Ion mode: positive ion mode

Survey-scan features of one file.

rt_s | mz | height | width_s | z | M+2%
712 | 182.984 | 2.2e1 | 4 | - | -
712 | 117.963 | 1.4e1 | 9 | - | -
712 | 101.508 | 1.0e1 | 6 | - | -
713 | 184.986 | 3.5e1 | 11 | - | -
713 | 143.960 | 3.1e1 | 15 | - | -
713 | 112.517 | 2.0e1 | 25 | - | -
714 | 336.265 | 8.1e0 | 4 | - | -
714 | 496.348 | 2.2e1 | 8 | - | -
715 | 110.019 | 4.8e1 | 81 | - | -
715 | 241.888 | 2.4e1 | 6 | - | -
715 | 111.984 | 1.4e1 | 6 | - | -
715 | 529.410 | 1.3e1 | 2 | - | -
715 | 137.973 | 1.1e1 | 3 | - | -
715 | 101.070 | 1.0e1 | 6 | - | -
715 | 125.961 | 8.1e0 | 5 | - | -
716 | 186.957 | 2.6e1 | 3 | - | -
716 | 144.979 | 7.1e0 | 7 | - | -
717 | 542.429 | 1.4e1 | 4 | - | -
717 | 156.988 | 1.1e1 | 6 | - | -
717 | 577.385 | 8.1e0 | 4 | - | -
718 | 182.975 | 3.0e1 | 4 | - | -
718 | 704.512 | 9.1e0 | 5 | - | -
718 | 455.382 | 9.1e0 | 3 | - | -
719 | 498.407 | 2.0e1 | 6 | - | -
719 | 165.988 | 1.7e1 | 5 | - | -
719 | 512.402 | 1.6e1 | 5 | - | -
719 | 111.981 | 9.9e0 | 4 | - | -
719 | 528.418 | 4.9e1 | 6 | - | -
719 | 322.301 | 2.0e1 | 3 | - | -
719 | 158.005 | 1.3e1 | 4 | - | -
719 | 159.970 | 1.3e1 | 5 | - | -
719 | 704.525 | 1.1e1 | 3 | - | -
720 | 102.092 | 9.1e0 | 6 | - | -
720 | 410.353 | 5.6e1 | 3 | - | -
720 | 423.339 | 3.5e1 | 6 | - | -
721 | 336.298 | 4.7e1 | 3 | 1 | -
721 | 313.236 | 3.7e1 | 7 | - | -
721 | 115.965 | 2.9e1 | 9 | - | -
721 | 485.397 | 2.0e1 | 4 | - | -
721 | 441.367 | 2.0e1 | 6 | - | -
